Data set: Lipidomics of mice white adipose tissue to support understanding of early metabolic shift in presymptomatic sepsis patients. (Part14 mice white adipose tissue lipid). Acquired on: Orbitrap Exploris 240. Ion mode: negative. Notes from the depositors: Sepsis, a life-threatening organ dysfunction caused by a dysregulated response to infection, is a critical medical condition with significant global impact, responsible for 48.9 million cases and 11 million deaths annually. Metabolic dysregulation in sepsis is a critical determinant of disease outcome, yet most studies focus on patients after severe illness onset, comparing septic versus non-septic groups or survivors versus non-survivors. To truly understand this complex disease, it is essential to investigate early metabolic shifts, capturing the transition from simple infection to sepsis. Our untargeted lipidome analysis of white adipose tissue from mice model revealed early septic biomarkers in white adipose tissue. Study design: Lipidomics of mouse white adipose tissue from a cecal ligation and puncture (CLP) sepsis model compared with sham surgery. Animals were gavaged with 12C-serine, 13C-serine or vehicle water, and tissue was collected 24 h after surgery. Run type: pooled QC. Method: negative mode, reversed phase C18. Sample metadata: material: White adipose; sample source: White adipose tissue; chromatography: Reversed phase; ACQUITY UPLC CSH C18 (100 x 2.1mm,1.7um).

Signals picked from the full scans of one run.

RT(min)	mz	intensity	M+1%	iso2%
0.55	220.814	6.5e6	-	-
0.55	218.817	6.4e6	-	-
0.60	298.943	1.3e7	4	4
0.62	206.973	4.0e6	4	4
0.63	328.995	7.2e6	13	6
0.65	223.028	9.6e6	-	-
0.65	357.008	4.4e6	17	10
0.65	311.002	2.9e6	18	9
0.66	281.010	4.3e6	9	10
0.71	385.021	7.7e6	29	13
0.71	403.945	7.2e6	25	45
0.72	413.974	4.3e6	27	17
0.75	297.047	1.8e7	-	-
0.75	298.047	4.0e6	-	-
0.76	225.008	1.5e7	-	-
0.77	223.028	1.6e7	-	-
0.77	383.982	1.2e7	23	11
0.77	239.060	6.1e6	-	-
0.78	532.038	1.4e7	44	27
0.79	355.028	2.2e7	21	9
0.79	373.953	1.2e7	23	43
0.79	363.924	2.9e6	23	76
0.81	578.043	5.2e6	46	25
0.82	371.066	5.5e6	29	18
0.82	419.958	3.0e6	22	38
0.83	401.034	2.1e7	21	11
0.83	624.049	1.0e7	47	28
0.83	595.095	9.4e6	45	29
0.83	614.020	7.3e6	48	64
0.83	409.930	3.1e6	22	75
0.86	477.964	3.2e6	38	54
0.88	652.062	4.4e6	52	37
0.88	459.040	3.2e6	34	21
0.89	429.047	2.5e7	28	14
0.89	458.001	1.3e7	29	17
0.89	680.075	9.3e6	62	41
0.89	299.026	4.7e6	-	-
0.90	447.972	1.7e7	30	48
0.90	437.943	6.3e6	28	77
0.97	223.028	4.1e6	-	-
1.01	489.014	3.8e6	32	21
1.01	507.939	3.0e6	38	50
1.02	313.078	8.5e6	25	13
1.02	680.075	4.0e6	61	40
1.05	523.969	4.9e6	43	62
1.06	389.076	7.4e7	32	19
1.06	435.082	3.9e7	34	19
1.06	505.045	1.8e7	35	19
1.06	832.070	1.4e7	74	60
1.06	425.053	5.5e6	30	52
1.06	513.941	4.8e6	34	90
1.06	868.048	3.4e6	70	105
1.06	803.116	3.4e6	66	65
1.07	830.094	8.9e6	71	-
1.07	202.079	3.6e6	12	-
1.08	373.045	6.8e6	28	16
1.09	503.066	2.7e7	38	19
1.09	532.019	1.3e7	39	22
1.09	828.113	9.0e6	73	-
1.11	521.991	1.6e7	37	47
1.12	511.962	6.4e6	38	82
1.35	373.045	1.5e7	30	18
1.35	533.058	9.5e6	45	27
1.35	551.983	7.6e6	42	59
1.35	562.012	5.1e6	40	27
1.35	463.095	3.0e6	41	23
1.35	980.108	3.0e6	86	72
1.35	499.072	2.9e6	43	57
1.36	540.330	4.4e6	29	6
1.36	532.019	3.9e6	34	23
1.36	587.960	3.6e6	45	90
1.37	503.066	7.7e6	36	27
1.37	521.991	5.8e6	37	54
1.39	563.033	8.2e6	41	26
1.39	581.958	6.6e6	46	63
1.39	591.986	3.9e6	46	33
1.39	571.929	2.7e6	38	95
1.40	297.047	6.9e6	-	-
1.41	447.064	8.1e6	36	25
1.41	598.009	7.7e6	43	19
1.41	225.008	7.2e6	-	-
1.41	597.010	5.9e6	-	-
1.42	577.085	3.3e7	44	24
1.42	976.150	1.2e7	85	85
1.42	606.038	1.0e7	46	26
1.42	573.390	3.2e6	32	-
1.43	373.045	5.2e7	29	19
1.43	223.028	4.1e7	-	-
1.43	239.060	3.7e7	-	-
1.43	463.095	1.1e7	40	25
1.43	509.100	5.5e6	39	25
1.43	224.027	5.3e6	11	7
1.43	240.059	4.7e6	8	5
1.43	579.063	4.1e6	53	40
1.43	225.025	3.9e6	-	-
1.43	241.056	3.8e6	-	-
1.43	202.079	3.7e6	14	-
1.43	1012.127	3.3e6	83	109
1.48	596.009	1.3e7	-	-
1.48	585.981	7.4e6	44	81
1.58	655.061	3.7e6	51	37
1.68	567.088	3.5e6	49	32
1.68	683.057	3.1e6	54	37
1.78	596.009	4.0e6	44	59
1.79	577.085	3.9e6	-	-
1.81	473.074	5.3e6	31	17
1.81	491.998	2.9e6	32	45
1.84	626.002	3.1e6	59	69
1.84	607.077	2.8e6	53	35
1.86	447.064	7.4e6	37	23
1.86	357.013	3.1e6	29	18
1.88	299.026	5.5e6	-	-
1.99	670.028	1.0e7	53	64
1.99	659.999	8.0e6	52	93
1.99	299.026	4.3e6	-	-
1.99	371.065	2.9e6	27	17
2.00	651.104	2.6e7	52	37
2.00	1162.162	4.9e6	80	47
2.00	663.994	2.8e6	41	-
2.01	239.060	1.3e8	-	-
2.01	223.028	8.5e7	-	-
2.01	581.140	2.4e7	55	34
2.01	240.059	1.9e7	8	6
2.01	241.056	1.3e7	-	-
2.01	224.027	1.1e7	9	7
2.01	1124.187	9.4e6	104	94
2.01	202.079	4.4e6	10	-
2.01	1160.163	3.7e6	95	-
2.01	571.111	3.4e6	49	65
2.01	1141.239	3.1e6	104	87
2.02	313.078	6.0e7	22	14
2.02	297.047	8.1e6	-	-
2.02	225.025	7.6e6	-	-
2.05	680.057	7.1e6	52	36
2.06	523.062	7.0e6	47	32
2.15	671.099	3.7e6	56	45
2.16	371.066	4.8e6	29	19
2.16	595.101	4.1e6	56	38
2.16	445.238	3.4e6	24	5
2.17	667.533	1.8e7	41	10
2.17	666.536	4.3e6	-	-
2.23	567.088	1.3e8	50	36
2.23	521.082	3.9e7	45	31
2.23	454.134	5.5e6	22	58
2.24	557.059	6.7e6	45	61
2.24	507.121	6.6e6	44	28
2.24	635.075	5.4e6	51	24
2.24	299.026	4.3e6	-	-
2.24	1043.172	3.1e6	92	88
2.25	655.976	3.3e6	52	72
2.26	637.050	3.0e6	51	34
2.27	671.099	2.2e7	63	48
2.29	447.064	1.2e7	40	24
2.29	672.006	3.5e6	48	68
2.29	651.105	3.5e6	55	-
2.30	653.080	3.4e6	54	34
2.34	577.085	2.2e7	48	29
2.34	596.009	1.3e7	44	61
2.34	585.981	1.1e7	44	100
2.34	589.975	3.3e6	47	-
2.35	497.093	1.7e7	43	61
2.35	976.149	7.9e6	97	78
2.35	575.109	4.4e6	46	-
2.36	923.238	2.1e7	62	63
2.36	606.038	4.8e6	45	27
2.37	461.116	9.9e8	43	26
2.37	507.121	4.6e8	45	27
2.37	465.110	2.2e7	30	6
2.37	202.079	1.6e7	11	-
2.37	203.087	5.9e6	-	-
2.37	417.072	5.1e6	29	16
2.37	371.065	4.4e6	25	14
2.39	311.169	4.6e6	-	-
2.39	325.184	4.1e6	27	-
2.39	450.103	4.0e6	29	61
2.39	470.161	3.0e6	-	-
2.40	279.233	4.3e6	21	-
2.40	206.973	3.2e6	-	-
2.41	440.074	4.3e6	13	85
2.42	671.099	6.6e7	61	45
2.42	717.105	3.7e7	62	52
2.42	567.088	1.4e7	46	30
2.42	389.076	1.4e7	33	19
2.43	445.084	5.1e6	35	24
2.43	373.045	3.9e6	29	-
2.43	707.075	2.9e6	58	68
2.61	607.059	3.4e6	41	29
2.67	671.099	5.5e6	63	50
2.81	670.028	3.6e6	54	65
2.81	651.104	3.0e6	53	37
2.89	734.018	6.2e6	55	104
2.89	745.048	4.4e6	-	-
2.89	747.045	2.8e6	63	26
2.90	726.123	1.0e7	-	-
2.93	223.028	2.3e7	-	-
2.93	387.097	1.8e7	32	19
2.93	202.079	7.2e6	14	-
2.93	240.059	5.8e6	9	7
2.93	1272.225	5.7e6	120	-
2.93	681.155	4.7e6	61	33
